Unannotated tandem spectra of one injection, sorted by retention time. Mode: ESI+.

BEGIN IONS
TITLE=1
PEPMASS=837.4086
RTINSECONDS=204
172.059 14
183.139 34
187.131 32
197.119 13
204.071 15
215.127 30
226.112 15
229.146 14
267.102 14
284.081 24
287.125 14
301.105 39
323.168 27
325.144 16
358.171 22
413.160 17
423.158 14
441.168 23
452.209 16
474.220 16
497.230 16
498.221 19
515.243 24
571.268 13
573.284 19
606.255 26
623.271 14
629.316 17
637.294 20
655.303 19
672.337 14
794.406 24
795.408 19
820.388 29
821.380 16
837.404 100
END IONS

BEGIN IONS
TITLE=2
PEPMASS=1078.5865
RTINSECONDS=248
147.054 8
187.058 7
325.142 10
325.180 26
396.216 6
436.218 16
438.234 24
446.210 7
453.240 22
454.244 11
493.253 7
496.284 8
524.282 21
599.327 7
606.920 6
623.349 10
624.325 6
641.361 100
642.364 67
643.365 13
649.328 10
734.404 9
748.329 6
754.447 19
755.439 13
762.410 41
763.412 29
763.515 9
764.422 11
874.446 7
890.470 10
891.479 10
961.498 12
962.505 12
1062.784 9
1078.581 18
END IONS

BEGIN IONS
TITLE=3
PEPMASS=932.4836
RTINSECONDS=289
84.063 8
120.062 16
159.075 7
166.040 7
177.098 8
204.094 7
219.121 7
229.149 9
272.119 7
277.136 8
284.184 7
286.084 8
293.100 8
324.166 8
330.207 8
349.155 9
375.083 8
385.160 7
418.186 13
418.698 9
422.167 7
442.933 7
463.213 7
504.790 7
521.292 8
546.721 8
602.223 7
662.596 7
669.259 7
683.331 7
744.766 10
920.687 8
927.982 9
928.194 7
929.781 9
932.482 100
END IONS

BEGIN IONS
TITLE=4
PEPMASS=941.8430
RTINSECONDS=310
120.062 79
159.083 73
187.063 60
223.118 60
243.101 60
248.148 66
264.134 66
266.118 88
271.103 66
314.161 82
357.243 62
372.216 62
431.209 92
442.201 64
450.259 62
478.265 69
486.697 100
493.187 69
506.283 100
563.300 66
602.345 71
614.826 69
663.403 61
665.813 78
673.633 83
674.350 68
678.129 84
700.403 79
707.328 95
712.428 75
725.391 62
759.037 66
820.665 65
872.759 62
880.092 78
938.835 77
END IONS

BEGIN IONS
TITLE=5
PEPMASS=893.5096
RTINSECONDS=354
120.070 11
129.048 15
134.988 10
136.060 10
171.097 10
185.068 8
186.010 9
213.159 9
228.123 17
229.147 100
231.090 9
231.141 10
243.126 11
249.154 9
258.140 11
301.084 10
341.220 9
347.155 8
399.266 9
450.188 8
451.040 9
456.278 9
472.176 10
487.153 10
494.305 8
499.299 9
579.293 9
585.321 12
640.356 10
679.528 8
698.417 15
707.724 9
762.711 9
774.881 11
868.505 11
869.524 9
END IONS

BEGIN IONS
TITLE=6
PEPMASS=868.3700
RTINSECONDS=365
79.036 13
82.939 11
126.071 12
134.988 11
136.064 14
139.039 13
158.061 12
159.062 12
176.052 12
184.063 13
187.134 12
201.007 12
212.095 10
224.007 11
249.148 12
250.172 11
267.105 13
276.118 12
282.220 16
328.000 11
386.249 11
394.197 14
409.253 11
437.199 17
449.243 11
451.268 13
453.166 100
454.169 18
455.167 14
518.382 11
521.151 13
552.280 11
562.281 11
584.236 10
728.392 15
858.360 13
END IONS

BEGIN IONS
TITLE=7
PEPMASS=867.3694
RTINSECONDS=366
86.075 7
104.053 6
119.990 6
140.077 7
147.071 7
171.091 6
176.050 8
194.979 6
208.101 6
213.072 7
217.113 7
223.064 7
252.128 9
263.130 7
337.263 7
338.139 7
339.193 7
349.184 6
376.157 7
383.219 7
439.533 7
440.163 8
441.202 6
453.163 100
453.411 6
454.165 32
454.847 6
455.163 22
458.020 7
514.257 8
516.252 6
566.285 6
589.094 6
605.530 6
644.963 7
806.974 7
END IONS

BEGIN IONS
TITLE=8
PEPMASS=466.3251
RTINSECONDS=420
84.058 8
95.068 10
98.965 17
109.092 8
117.997 10
135.999 9
154.996 8
170.175 9
173.010 8
175.043 7
179.165 9
182.988 7
191.984 8
192.911 8
230.821 10
244.047 7
246.129 7
292.291 100
292.345 8
293.299 23
293.345 9
294.300 8
295.302 8
310.300 26
311.302 16
311.342 8
327.275 10
336.927 7
343.170 10
390.264 7
390.779 7
391.268 7
401.258 9
402.322 9
446.298 18
447.307 7
END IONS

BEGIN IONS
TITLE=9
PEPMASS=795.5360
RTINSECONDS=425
104.085 9
104.106 9
105.094 12
143.110 9
149.123 8
157.085 11
184.062 63
194.993 9
233.936 9
244.075 9
246.017 9
317.022 11
322.236 10
323.136 9
325.111 10
338.282 9
378.126 8
391.081 9
392.313 8
397.290 15
421.229 100
421.291 14
422.224 16
423.232 9
509.269 11
519.170 8
545.230 11
604.538 9
606.866 8
612.742 9
633.219 9
648.983 9
651.335 8
683.128 9
694.277 9
706.894 8
END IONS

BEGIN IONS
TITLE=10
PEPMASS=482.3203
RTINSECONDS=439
81.052 13
85.082 14
97.081 12
98.946 9
104.094 14
140.054 9
154.998 26
161.065 10
164.910 7
187.066 8
193.179 7
194.155 10
201.061 11
216.057 11
255.317 8
257.067 10
267.248 9
270.080 7
272.276 12
281.102 9
296.890 11
301.134 8
302.140 12
304.085 6
308.004 9
310.301 42
311.300 14
312.321 9
337.108 7
339.179 9
341.300 100
342.299 41
343.303 13
354.000 8
361.196 10
381.746 13
END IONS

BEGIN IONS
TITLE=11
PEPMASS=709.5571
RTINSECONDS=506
87.084 13
94.028 8
124.985 17
154.048 7
161.065 8
173.128 10
176.013 11
184.061 92
185.066 33
186.067 22
205.810 7
225.202 6
245.145 8
281.252 9
300.118 6
333.081 7
349.210 26
350.210 18
351.236 8
352.220 11
353.262 100
354.263 34
355.271 15
357.243 7
358.326 7
365.124 8
368.177 6
379.277 93
380.279 39
380.721 8
394.292 7
418.243 7
457.217 7
533.679 7
667.502 6
707.531 6
END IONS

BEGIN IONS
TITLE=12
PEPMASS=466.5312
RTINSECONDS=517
85.082 13
103.992 14
133.068 9
155.091 12
158.081 10
168.019 10
184.063 9
229.175 7
245.008 9
286.302 13
296.103 9
318.266 10
326.271 10
339.267 14
349.077 10
364.213 10
379.311 7
405.318 7
414.337 8
458.706 9
464.288 6
466.530 100
END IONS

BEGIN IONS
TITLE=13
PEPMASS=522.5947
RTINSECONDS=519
55.953 10
61.988 8
109.086 10
123.063 11
130.008 8
134.984 9
140.056 20
150.996 8
165.055 8
165.078 8
167.033 11
168.025 16
180.162 8
184.062 10
259.028 9
271.316 8
272.966 8
275.016 8
282.197 8
286.292 11
325.205 8
335.215 9
337.114 8
346.101 9
348.372 10
349.355 15
367.358 9
376.320 15
379.133 10
379.279 15
380.341 9
421.187 8
427.136 9
476.311 8
495.109 10
522.592 100
END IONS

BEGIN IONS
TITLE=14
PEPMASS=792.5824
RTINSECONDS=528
82.094 6
109.085 7
123.118 9
139.136 8
146.970 7
163.998 8
184.063 100
185.064 7
186.068 6
190.182 6
198.966 6
205.104 8
263.227 6
274.789 6
337.264 15
339.279 17
341.303 10
352.271 9
421.249 7
541.432 6
577.510 8
603.529 44
604.541 11
605.552 47
606.549 22
606.686 9
607.547 7
725.553 12
731.496 7
732.530 6
733.531 13
735.530 10
737.530 7
775.823 6
789.643 8
790.579 9
END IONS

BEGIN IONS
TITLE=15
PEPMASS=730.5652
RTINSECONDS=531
83.062 3
86.079 3
97.081 4
104.090 4
105.051 4
161.125 3
166.045 4
177.151 4
184.061 100
184.095 5
185.066 11
223.094 3
263.227 6
268.156 4
268.279 4
304.054 3
307.286 7
337.266 12
338.264 4
339.284 19
339.652 3
340.286 3
369.227 4
389.244 4
392.286 6
419.255 3
465.187 3
543.488 5
544.493 4
551.510 3
589.547 8
667.468 4
669.516 3
725.718 3
728.505 4
730.562 3
END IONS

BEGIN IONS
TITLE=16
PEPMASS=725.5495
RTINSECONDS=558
97.085 10
105.051 11
111.101 10
121.086 15
135.061 10
146.966 19
157.090 10
161.119 17
163.996 16
184.061 49
203.166 27
206.883 10
221.216 10
243.932 12
275.201 10
279.258 25
308.305 10
334.186 11
337.268 11
339.282 20
361.268 100
361.327 12
362.271 16
363.269 10
364.261 12
441.249 10
502.502 13
531.326 10
542.485 35
543.497 13
544.496 11
585.519 11
587.539 13
666.482 49
667.487 13
725.553 32
END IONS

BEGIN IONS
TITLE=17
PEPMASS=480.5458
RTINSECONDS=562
99.098 14
107.948 10
142.984 11
149.011 10
164.905 9
173.126 8
183.028 11
184.063 12
189.004 13
189.111 13
218.909 13
222.972 16
225.031 15
225.130 8
229.895 8
235.151 9
237.094 11
244.762 9
256.287 12
271.319 9
277.113 8
279.109 9
288.925 10
301.052 14
313.306 7
322.004 9
333.103 8
337.098 18
338.853 9
342.269 8
366.363 8
369.337 10
371.235 12
422.232 13
475.781 14
480.548 100
END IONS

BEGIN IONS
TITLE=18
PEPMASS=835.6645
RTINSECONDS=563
86.079 11
135.097 10
146.969 13
162.035 10
162.955 9
184.061 100
184.101 9
186.064 9
203.167 13
207.994 22
255.108 11
269.221 9
323.869 15
363.277 11
421.245 12
433.305 9
437.203 10
519.198 11
523.646 11
528.329 9
622.252 9
650.590 11
651.531 19
652.597 19
695.633 12
707.500 10
708.513 9
723.925 9
776.598 16
777.585 11
778.595 19
780.470 10
789.582 11
833.578 11
833.638 14
833.684 17
END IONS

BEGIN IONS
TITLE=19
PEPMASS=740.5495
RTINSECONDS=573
109.082 5
121.088 7
123.023 4
124.982 4
143.951 5
161.115 4
163.989 4
183.852 5
184.061 100
185.062 4
240.227 4
308.291 4
311.251 6
311.307 7
315.979 5
317.125 6
337.263 5
362.266 5
365.135 4
419.353 4
427.230 4
523.403 4
528.968 5
529.059 4
542.472 6
543.496 5
552.503 8
562.507 6
576.512 4
597.481 7
601.516 13
603.554 7
612.482 4
684.516 7
719.471 4
740.560 10
END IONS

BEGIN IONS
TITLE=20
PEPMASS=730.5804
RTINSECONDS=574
93.049 4
95.066 6
109.081 4
124.987 5
146.970 5
165.150 5
175.191 5
179.133 4
184.061 100
185.065 7
194.014 5
200.937 4
257.166 6
265.243 5
307.854 4
335.214 5
337.265 13
338.265 8
338.293 5
339.283 17
340.297 5
346.156 5
369.204 5
374.021 5
388.087 5
393.278 5
490.159 4
496.323 5
542.487 8
543.498 9
545.483 5
589.555 5
590.551 5
667.477 4
668.487 8
728.467 5
END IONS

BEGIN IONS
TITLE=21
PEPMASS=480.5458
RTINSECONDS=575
45.006 8
113.117 10
121.088 10
129.051 9
134.985 8
135.103 10
137.037 8
166.086 11
184.874 7
199.059 7
242.273 7
254.039 6
256.287 8
258.060 8
270.300 7
283.186 6
306.280 8
313.285 10
318.947 7
322.882 7
324.271 7
325.262 6
329.160 8
337.101 6
338.099 7
341.206 8
351.163 9
352.140 7
365.751 8
366.192 6
377.215 9
419.243 8
423.327 6
475.842 6
477.301 9
480.545 100
END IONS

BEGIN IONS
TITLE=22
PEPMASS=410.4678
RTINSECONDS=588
90.061 10
150.945 10
153.966 5
155.089 10
173.948 11
174.064 9
175.094 10
184.972 9
186.216 11
208.162 9
209.892 10
212.968 8
214.252 13
215.094 14
219.174 4
231.129 5
242.276 9
250.069 11
293.131 8
301.136 8
304.255 9
310.161 7
336.359 7
343.130 7
410.467 100
END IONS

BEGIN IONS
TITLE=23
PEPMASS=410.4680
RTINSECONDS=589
80.939 6
93.011 6
97.080 6
107.068 7
162.038 8
167.095 10
171.050 8
184.878 5
186.206 20
186.876 3
187.213 7
189.005 6
214.252 7
215.102 4
227.175 5
242.277 8
252.865 5
275.900 4
284.207 3
285.247 6
301.140 7
304.047 6
309.955 5
312.121 4
325.062 6
329.150 4
337.150 5
349.196 5
354.162 7
373.937 7
375.202 5
392.928 8
396.684 7
410.467 100
END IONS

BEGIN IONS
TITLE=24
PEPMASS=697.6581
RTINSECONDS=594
91.035 6
109.847 6
141.072 7
160.035 5
162.035 4
164.979 5
169.020 5
177.101 6
184.067 18
218.910 4
224.007 5
232.916 5
242.928 5
249.174 5
251.123 7
255.149 5
256.870 5
270.839 5
274.160 5
282.267 5
311.279 4
333.162 5
337.293 5
357.240 6
360.116 5
360.319 100
360.383 7
361.320 39
362.328 8
363.341 5
364.244 5
427.268 6
511.086 6
553.361 5
559.387 5
694.529 5
END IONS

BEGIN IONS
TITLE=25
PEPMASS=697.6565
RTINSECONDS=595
67.924 9
86.074 9
86.872 8
87.026 10
103.022 7
109.084 7
117.074 8
125.837 9
146.968 10
160.027 7
184.884 7
211.237 8
243.843 6
244.041 6
278.177 7
290.953 7
307.284 9
325.173 8
327.997 8
339.290 10
351.008 7
357.090 11
357.214 10
360.318 100
361.322 36
362.323 10
364.248 8
364.836 7
369.254 8
392.920 7
417.914 8
419.330 9
423.202 8
437.183 8
445.364 7
517.417 8
END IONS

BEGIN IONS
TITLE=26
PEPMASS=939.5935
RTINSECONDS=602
117.080 10
146.976 7
157.110 7
171.940 6
226.946 7
233.016 7
291.058 6
305.977 10
312.300 6
326.306 7
415.172 15
416.169 8
471.231 13
472.233 19
526.383 6
527.296 18
528.301 10
528.387 7
529.311 7
582.239 24
583.231 7
584.361 6
621.296 14
626.046 7
637.298 7
638.309 9
644.453 7
677.399 6
694.370 8
695.362 10
731.406 8
732.422 7
750.428 11
797.656 6
936.627 8
939.593 100
END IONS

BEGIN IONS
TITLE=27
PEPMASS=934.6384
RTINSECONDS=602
135.089 19
184.098 15
205.109 18
206.090 15
219.163 25
323.075 17
339.288 17
374.121 15
415.172 26
471.228 50
472.257 46
527.297 100
528.300 49
529.310 21
563.219 18
571.220 15
581.231 67
583.364 21
619.284 20
637.300 76
638.306 38
639.425 32
675.347 17
676.358 16
693.357 83
694.354 42
695.353 19
731.413 32
732.423 36
749.418 53
768.598 15
794.512 15
874.656 15
899.600 19
916.535 15
934.640 17
END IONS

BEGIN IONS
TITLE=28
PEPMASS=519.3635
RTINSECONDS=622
98.054 18
100.116 25
134.988 14
153.043 20
158.001 15
162.037 17
176.060 18
182.054 19
190.912 15
191.008 15
193.096 15
198.852 15
216.976 15
218.910 19
240.850 19
256.253 14
260.089 15
271.309 15
285.009 19
295.104 22
309.102 15
338.155 16
340.891 17
348.071 15
357.112 15
359.062 24
383.037 20
407.235 38
422.204 17
429.309 16
432.904 24
459.375 21
488.018 17
492.852 17
516.394 15
519.362 100
END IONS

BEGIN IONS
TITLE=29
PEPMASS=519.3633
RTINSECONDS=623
103.990 17
110.072 17
117.038 15
123.030 15
124.929 19
134.006 14
151.085 15
152.991 16
162.980 13
177.109 17
181.044 14
184.885 13
206.887 16
216.917 29
233.903 14
252.863 13
254.194 13
264.264 12
270.309 23
284.288 12
292.104 13
295.110 12
310.995 11
317.114 13
325.904 12
334.120 14
334.327 12
354.877 12
363.823 20
376.247 13
381.323 12
407.234 31
455.306 12
470.080 13
510.820 12
519.363 100
END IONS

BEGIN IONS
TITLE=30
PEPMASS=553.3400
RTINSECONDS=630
86.085 6
104.990 9
133.073 7
133.999 6
134.986 6
138.897 7
144.059 5
146.999 7
158.007 6
158.119 6
184.876 6
184.967 6
216.914 10
236.101 6
253.929 5
254.286 7
269.878 8
270.306 6
277.045 7
282.271 6
301.136 6
328.199 8
348.888 8
352.410 6
385.152 6
385.317 6
402.323 6
441.213 18
441.681 7
493.193 8
497.279 100
498.279 25
499.284 15
550.623 31
550.747 8
551.629 26
END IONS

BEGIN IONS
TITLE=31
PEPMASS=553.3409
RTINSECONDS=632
93.050 13
137.080 12
162.984 13
177.043 12
207.013 12
216.913 14
240.896 14
255.248 12
256.877 13
266.888 11
269.947 15
270.309 13
281.293 11
285.285 11
311.922 12
317.200 14
349.360 11
366.015 12
385.153 14
407.194 13
441.224 17
442.215 14
447.220 15
459.342 13
461.222 11
478.484 11
492.535 11
493.542 11
497.281 42
498.290 12
507.426 12
510.848 13
550.518 13
550.627 100
551.372 11
551.632 33
END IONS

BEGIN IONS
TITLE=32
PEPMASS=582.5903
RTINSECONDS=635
90.957 13
97.082 13
106.932 13
133.071 13
133.091 11
134.989 9
162.053 11
176.050 27
184.873 10
187.031 13
188.093 11
190.012 15
195.960 9
203.918 9
206.873 11
210.039 12
246.925 13
248.032 11
250.871 11
252.887 11
253.865 12
254.269 10
254.296 10
281.283 31
282.271 100
282.310 22
283.277 16
299.299 38
300.300 16
301.305 11
385.176 10
448.848 10
464.521 17
465.025 10
537.547 12
580.607 13
END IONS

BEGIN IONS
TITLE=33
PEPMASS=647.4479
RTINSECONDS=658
132.972 11
134.004 12
134.988 12
184.941 11
193.038 16
206.882 11
213.075 11
214.072 15
216.911 19
217.102 11
222.976 11
244.856 12
252.868 11
282.304 12
285.987 14
286.088 11
287.825 10
316.973 11
339.253 10
359.170 13
378.808 13
405.179 11
411.038 12
457.269 11
472.359 13
473.301 12
476.316 11
476.346 10
508.774 11
527.220 12
535.335 22
537.344 12
581.449 12
593.335 12
606.364 12
647.445 100
END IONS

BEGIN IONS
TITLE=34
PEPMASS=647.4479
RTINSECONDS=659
82.928 16
120.972 14
136.078 11
138.054 14
151.072 12
161.105 10
162.988 12
191.002 10
192.983 12
193.033 10
196.855 11
207.125 11
215.170 13
216.919 36
233.022 13
234.174 11
265.263 12
281.960 12
282.277 11
288.945 14
299.300 11
302.818 10
321.901 13
326.774 10
338.089 14
340.972 12
343.001 12
363.213 14
372.221 13
480.263 11
526.425 14
535.326 11
536.318 12
591.380 10
591.544 12
647.444 100
END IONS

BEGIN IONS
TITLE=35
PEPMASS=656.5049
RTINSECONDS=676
91.999 10
133.070 10
152.065 11
161.046 10
161.069 16
162.035 17
179.058 25
190.110 11
197.068 16
197.097 11
200.939 10
207.056 21
210.036 11
213.098 11
216.914 13
225.066 100
226.069 55
226.938 18
239.971 11
243.079 17
252.144 10
258.926 11
260.056 12
265.119 15
276.029 11
286.958 12
305.098 12
314.859 10
324.884 10
328.933 12
337.917 10
359.177 12
367.243 13
381.147 10
415.097 11
467.333 10
END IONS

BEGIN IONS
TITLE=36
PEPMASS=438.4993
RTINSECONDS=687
69.028 9
90.957 11
98.912 8
103.992 9
105.053 11
134.990 7
138.890 9
150.091 8
158.955 14
162.980 10
176.053 13
186.212 9
189.010 10
190.017 13
193.823 11
201.797 13
204.052 9
204.930 7
212.999 10
220.094 8
226.238 13
233.013 10
239.140 7
256.217 11
263.150 7
268.286 12
268.977 8
270.307 11
277.147 8
295.139 8
301.066 13
334.207 9
381.866 11
436.169 8
436.966 12
438.500 100
END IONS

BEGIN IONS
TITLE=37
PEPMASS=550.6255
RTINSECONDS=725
90.958 10
134.985 13
135.990 13
147.001 9
158.948 10
191.052 12
206.908 10
208.888 9
209.058 16
216.917 12
218.037 11
233.074 11
248.932 10
256.049 11
279.007 9
280.833 9
282.264 11
282.301 9
283.173 12
285.291 15
292.220 11
295.303 11
298.340 10
311.887 10
338.155 9
346.860 13
427.236 11
481.340 9
492.543 11
494.563 14
508.544 22
509.546 13
515.608 9
530.346 13
548.426 12
550.628 100
END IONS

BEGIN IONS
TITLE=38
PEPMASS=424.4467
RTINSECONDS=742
82.924 7
100.056 8
104.992 9
106.067 6
122.011 11
128.055 5
134.967 12
134.991 11
147.004 8
162.984 11
170.058 7
173.165 7
179.110 10
184.879 11
200.191 23
213.104 13
213.970 9
214.106 11
214.240 7
224.227 7
226.944 8
228.223 9
231.084 8
237.106 6
254.039 7
256.258 30
257.112 10
280.976 7
284.284 7
298.303 7
299.303 7
315.972 8
326.357 7
408.454 7
422.339 8
424.447 100
END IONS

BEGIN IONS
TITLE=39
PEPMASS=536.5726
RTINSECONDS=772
90.959 13
98.904 12
112.075 9
133.978 10
134.001 10
134.990 10
149.002 9
162.035 19
170.180 10
175.009 10
184.884 9
187.083 10
195.955 10
200.940 22
216.909 10
222.967 10
223.941 11
254.058 11
264.260 9
267.268 9
270.309 8
281.287 9
282.269 32
282.327 9
284.283 26
285.932 10
297.322 9
299.292 23
305.950 14
313.186 10
346.108 8
379.171 10
521.583 12
533.238 8
533.495 9
536.573 100
END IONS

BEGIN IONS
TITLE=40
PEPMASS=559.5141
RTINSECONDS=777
87.956 10
90.957 10
133.072 12
146.994 11
158.956 10
162.990 9
175.004 11
177.053 9
184.881 13
190.006 21
195.015 12
206.098 16
216.909 20
217.069 11
218.905 12
226.940 24
227.942 12
230.921 11
233.013 10
256.265 11
257.109 12
284.083 11
285.801 12
287.191 13
295.890 15
297.160 12
298.969 16
317.022 11
338.974 13
357.145 10
371.158 16
371.457 10
396.866 15
424.240 15
556.563 12
559.511 100
END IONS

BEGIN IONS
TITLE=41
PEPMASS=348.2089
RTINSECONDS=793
51.027 16
83.042 14
111.078 14
121.151 12
124.073 28
138.979 12
140.049 13
148.073 77
152.181 14
156.060 13
165.101 42
166.102 16
172.071 11
189.063 16
189.100 29
190.080 12
205.110 16
206.128 87
206.159 13
207.114 28
208.136 13
214.103 14
215.114 17
217.096 14
225.067 12
229.100 12
230.130 100
232.137 13
233.095 20
248.141 77
253.124 18
290.145 27
290.201 13
302.144 12
320.173 14
346.301 12
END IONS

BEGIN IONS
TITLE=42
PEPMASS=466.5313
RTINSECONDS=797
86.075 11
100.937 10
124.953 8
181.038 11
184.875 20
184.967 8
184.992 7
230.848 9
237.002 7
242.279 11
264.111 13
265.237 14
270.832 6
271.041 6
274.172 12
287.791 12
295.190 15
305.136 12
305.161 9
317.188 14
319.110 10
324.284 9
382.165 12
395.176 9
397.218 6
416.301 9
423.188 9
426.204 12
426.261 9
446.206 10
464.651 5
466.530 100
END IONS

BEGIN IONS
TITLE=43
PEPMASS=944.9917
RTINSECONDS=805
90.955 100
173.058 76
204.080 63
219.098 67
228.120 53
231.072 58
283.055 95
304.890 76
354.707 50
355.232 57
367.136 58
398.162 82
415.178 89
415.300 53
428.242 57
500.191 92
500.960 53
629.517 58
657.228 53
665.249 74
744.560 51
758.883 49
768.645 50
789.485 53
793.372 54
827.621 71
834.595 53
848.510 55
885.419 53
895.408 57
923.536 60
924.841 53
926.190 57
940.553 55
942.511 54
944.995 68
END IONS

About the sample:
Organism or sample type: Homo sapiens
Acquired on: maXis
Sample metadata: material: sputum; method: C18 reversed-phase, positive ESI, maXis qTOF
Dataset: Cross Sectional CF Sputum Samples
Accession: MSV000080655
